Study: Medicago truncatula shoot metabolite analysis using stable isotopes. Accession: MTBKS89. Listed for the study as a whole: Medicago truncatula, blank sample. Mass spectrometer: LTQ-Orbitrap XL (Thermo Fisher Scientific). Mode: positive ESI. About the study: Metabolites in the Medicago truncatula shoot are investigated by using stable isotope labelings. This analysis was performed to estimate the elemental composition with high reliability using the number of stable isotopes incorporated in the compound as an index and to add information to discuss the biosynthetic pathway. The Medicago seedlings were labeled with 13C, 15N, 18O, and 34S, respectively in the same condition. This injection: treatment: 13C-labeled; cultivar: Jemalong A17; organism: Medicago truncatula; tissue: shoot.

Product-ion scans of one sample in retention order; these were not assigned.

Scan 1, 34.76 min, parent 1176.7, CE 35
strong (>30%): 1079.5 1089.6 937.0 382.4 766.9 917.8 893.1 564.3 712.4 721.1 819.1 995.9 481.8 1116.9 1043.3
medium (5-30%): 1132.2 1093.1 1041.6

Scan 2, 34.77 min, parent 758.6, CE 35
strong (>30%): 711.5 740.4 741.5 738.8 739.6 712.9 599.7 713.8 502.4 722.6 500.4 659.8 496.4 503.4 715.6
medium (5-30%): 696.6 546.6 726.6 714.7 545.5 670.0 708.1 693.6 694.8 359.0 381.2 507.2 657.2 673.9 501.3 219.3 641.4 569.3 433.4 450.4 600.6

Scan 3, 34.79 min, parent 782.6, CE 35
strong (>30%): 723.4 722.6
medium (5-30%): 502.5 697.1 520.6 737.4 721.7 599.7 719.7 416.3 749.6 764.6 558.0 464.5 693.3 599.0 641.8 736.6 640.6 580.0 565.3 526.1 758.8 615.1
weak (<5%): 695.5 539.2 326.3 243.1 746.9 642.4 508.2 636.5 620.5 530.5 684.2 603.4

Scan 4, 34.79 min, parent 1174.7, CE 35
strong (>30%): 859.5 759.3 776.6 1108.6 940.6 1045.9 1060.1 991.2 862.1 1132.5 904.8 1129.0 1130.7
medium (5-30%): 528.1 905.4 1131.8 703.4

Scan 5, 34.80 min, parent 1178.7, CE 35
strong (>30%): 600.1 723.6 685.9 836.7 819.1 859.3 1090.9 942.6 1039.4 1134.7 766.8
medium (5-30%): 1093.4 1147.0 863.8 1059.7 798.4 349.0 1161.0 795.5 1016.3 780.6

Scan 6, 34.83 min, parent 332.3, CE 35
strong (>30%): 316.4 298.4
weak (<5%): 297.8 289.1 271.3 281.4

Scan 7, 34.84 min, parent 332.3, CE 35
strong (>30%): 315.4 297.4
weak (<5%): 280.3 314.3 305.3 279.4

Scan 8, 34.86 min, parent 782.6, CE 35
strong (>30%): 723.4 722.6 502.5
medium (5-30%): 598.8 736.6 721.3 605.7 483.7 641.4 693.8 764.4 765.5 717.4 737.7 520.5 522.4 429.4 387.1 674.5 519.4 707.3 441.3 732.6 647.3 677.4
weak (<5%): 238.1 746.8 564.7 517.7 627.9 444.4 603.6 750.4 676.5 719.4 426.7

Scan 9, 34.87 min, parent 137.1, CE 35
strong (>30%): 90.0
medium (5-30%): 95.0 120.1
weak (<5%): 81.0 119.0 109.1 91.0

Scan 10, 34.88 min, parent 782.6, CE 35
strong (>30%): 765.4 724.0 502.6 605.2 724.7 476.3
medium (5-30%): 520.2 653.5 428.3 611.6 695.4 708.1 620.3 423.6 533.3 736.8 602.5 738.3 625.5 328.3 492.7 592.9 600.1 388.6 648.2 503.5 425.6 754.5 323.4 555.2 548.9 608.9 658.0 336.0 618.6 616.1

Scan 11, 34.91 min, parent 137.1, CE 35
strong (>30%): 90.0
medium (5-30%): 95.0 120.1
weak (<5%): 81.1 109.1 119.0 91.0

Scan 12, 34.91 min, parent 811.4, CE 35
strong (>30%): 437.3 613.3 455.4 567.3 409.3 631.0
medium (5-30%): 454.8 595.4 391.5 751.4 792.8 425.6 379.4 775.6 648.9 473.4 291.4 381.3 427.5 726.1 585.5 670.5 416.5 261.3
weak (<5%): 365.4 765.3 433.2 704.4 287.2 599.4 577.7 324.2 778.6 793.8 539.5 419.7

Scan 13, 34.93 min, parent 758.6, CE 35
strong (>30%): 496.6 713.6 712.8 695.1 710.8 502.8 478.5 740.2 739.2 690.7 712.0 741.2 544.6 483.4 239.4 518.0 714.6
medium (5-30%): 519.5 353.4 599.4 723.6 564.4 503.5 484.5 481.1 584.1 627.5 545.6 645.7 703.7 657.4 567.6 570.5 472.3 339.4 663.3

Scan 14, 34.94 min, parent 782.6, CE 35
strong (>30%): 722.4 723.4 747.3 520.4
medium (5-30%): 502.3 764.2 599.6 765.3 515.5 697.9 598.5 585.2 567.5 641.6 752.8 259.3 738.6 718.9 602.8 457.9 766.0 506.7 361.4 603.4 596.8 735.9 653.3 326.2 737.6 612.0 696.7 417.4
weak (<5%): 339.1 467.0 561.3 753.6

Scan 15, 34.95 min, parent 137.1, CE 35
strong (>30%): 89.9
medium (5-30%): 95.0 120.1
weak (<5%): 119.0 109.0 80.9 91.0

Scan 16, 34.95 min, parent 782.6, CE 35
strong (>30%): 723.9 765.8 748.1 616.1 503.3 655.3 720.4 750.5 764.9 735.6 693.7 738.5
medium (5-30%): 642.3 576.8 752.6 547.5 283.2 461.4 733.9 724.7 502.1 562.5 669.4 760.6 328.3 570.6 595.3 418.4 521.7 676.5 665.1 709.3 376.5 314.2 614.3 611.4

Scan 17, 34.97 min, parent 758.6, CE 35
strong (>30%): 712.5 740.4 496.3 478.2 739.5 672.7 573.7 589.3 600.5 479.7 502.7 599.7 713.4 738.4 499.5 723.4 714.5 715.9
medium (5-30%): 628.7 711.2 660.5 725.3 590.3 720.8 479.0 670.4 726.3 592.6 636.4 722.6 745.8 741.3 716.7 613.5 690.9 373.2

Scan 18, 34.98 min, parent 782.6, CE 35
strong (>30%): 747.0 723.5 722.4
medium (5-30%): 457.3 719.0 502.8 764.6 520.4 502.2 728.1 598.7 763.9 683.2 473.5 464.4 747.9 641.5 599.5 602.7 695.3 603.5 708.2 701.3 642.2 688.4 413.4
weak (<5%): 556.9 516.1 650.1 637.7 697.1 651.6 411.8 311.0 706.5 467.2

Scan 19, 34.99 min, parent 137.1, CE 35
strong (>30%): 90.0
medium (5-30%): 95.0 120.0
weak (<5%): 81.0 118.9 109.0 91.1

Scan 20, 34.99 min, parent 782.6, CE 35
strong (>30%): 748.2 724.5 765.7 720.0 738.6 503.3
medium (5-30%): 440.3 702.1 605.4 457.4 458.2 682.3 453.4 470.2 738.0 336.5 392.2 736.5 683.5 709.9 508.3 684.2 697.9 420.6 611.7 266.3 667.5 585.5 740.5 699.2 393.5 604.8 648.7 704.0 443.9 388.4

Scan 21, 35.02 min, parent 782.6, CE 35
strong (>30%): 747.1 457.3
medium (5-30%): 701.1 722.8 723.6 502.8 722.0 718.7 729.0 719.5 764.3 439.4
weak (<5%): 597.6 520.5 485.5 693.5 395.4 411.5 738.8 571.4 736.3 634.4 578.9 696.9 655.5 438.5 729.6 737.3 598.9 683.3

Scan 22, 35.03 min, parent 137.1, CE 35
strong (>30%): 90.0
medium (5-30%): 120.0 95.1
weak (<5%): 81.1 109.0 119.0 91.1

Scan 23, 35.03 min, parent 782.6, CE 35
strong (>30%): 748.3 458.2
medium (5-30%): 457.2 719.7 440.3 701.8 730.0 747.0 765.7 285.2
weak (<5%): 422.4 634.6 736.8 503.2 544.9 467.9 718.7 697.4 724.7 398.9 468.7 426.3 559.5 656.0 685.5 627.9 231.4 580.6 658.6 255.4 684.3 739.6 520.5 660.4 659.3

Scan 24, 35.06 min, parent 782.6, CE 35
strong (>30%): 747.2 457.2
medium (5-30%): 722.5 718.7 701.1 723.5 439.1 503.0 721.8 719.3 729.0
weak (<5%): 745.9 485.2 683.4 421.3 411.4 598.7 764.4 393.4 375.5

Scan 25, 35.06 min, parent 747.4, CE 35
strong (>30%): 701.2 439.4 421.3 393.3 655.4
medium (5-30%): 729.2 467.4 375.4 683.3 395.4 449.2 377.4 403.5 485.3 355.4 605.3 703.4 597.3 247.2 637.0 423.6 714.4 665.0 233.3 466.8
weak (<5%): 309.2 657.3 579.3 227.3 441.5 219.3 279.4 215.3 249.1 307.4 245.2

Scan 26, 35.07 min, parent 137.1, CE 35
strong (>30%): 90.0
medium (5-30%): 95.0 120.1
weak (<5%): 118.9 81.0 109.1 91.1

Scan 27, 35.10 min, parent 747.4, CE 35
strong (>30%): 701.2 421.3 439.3 393.4 729.1 655.3
medium (5-30%): 395.4 467.4 375.5 683.4 355.3 449.2 637.2 403.5 485.2 605.5 665.3 657.4 377.5 597.2 327.3 392.7 703.4 441.4
weak (<5%): 247.3 309.4 711.4 606.6 551.7 245.2 654.6 365.4 279.2 682.6 374.8 423.4

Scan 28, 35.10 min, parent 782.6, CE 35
strong (>30%): 747.1 457.2
medium (5-30%): 722.5 701.0 719.0 723.5 502.7
weak (<5%): 764.4 421.4 485.2 729.1 438.9 503.4 439.7 721.7 650.6 599.5 579.1 682.8 598.6 423.6 395.3 737.5

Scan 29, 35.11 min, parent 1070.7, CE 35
strong (>30%): 1053.9 1008.6 420.4 984.3 584.0
medium (5-30%): 925.9 498.7 966.8 1054.8 721.4 789.1 814.4 673.0 719.3 994.7 497.5 1027.4 724.5 577.2 887.5 521.6 862.6 868.3 987.9 559.7 568.8 830.7 894.0 599.3 701.5 761.1 496.3

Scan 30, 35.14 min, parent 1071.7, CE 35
strong (>30%): 1055.7 888.9 451.4 789.5 530.8 1027.5 949.0 1028.9 662.6 995.8 1011.5 647.2 1026.9 1029.7 450.5 1054.9 1037.2 906.3 751.5 937.4 661.7 927.9 772.4 985.3
medium (5-30%): 966.8 928.6 832.5 605.4 740.7 926.4 630.4 689.2 930.5 410.1 581.5
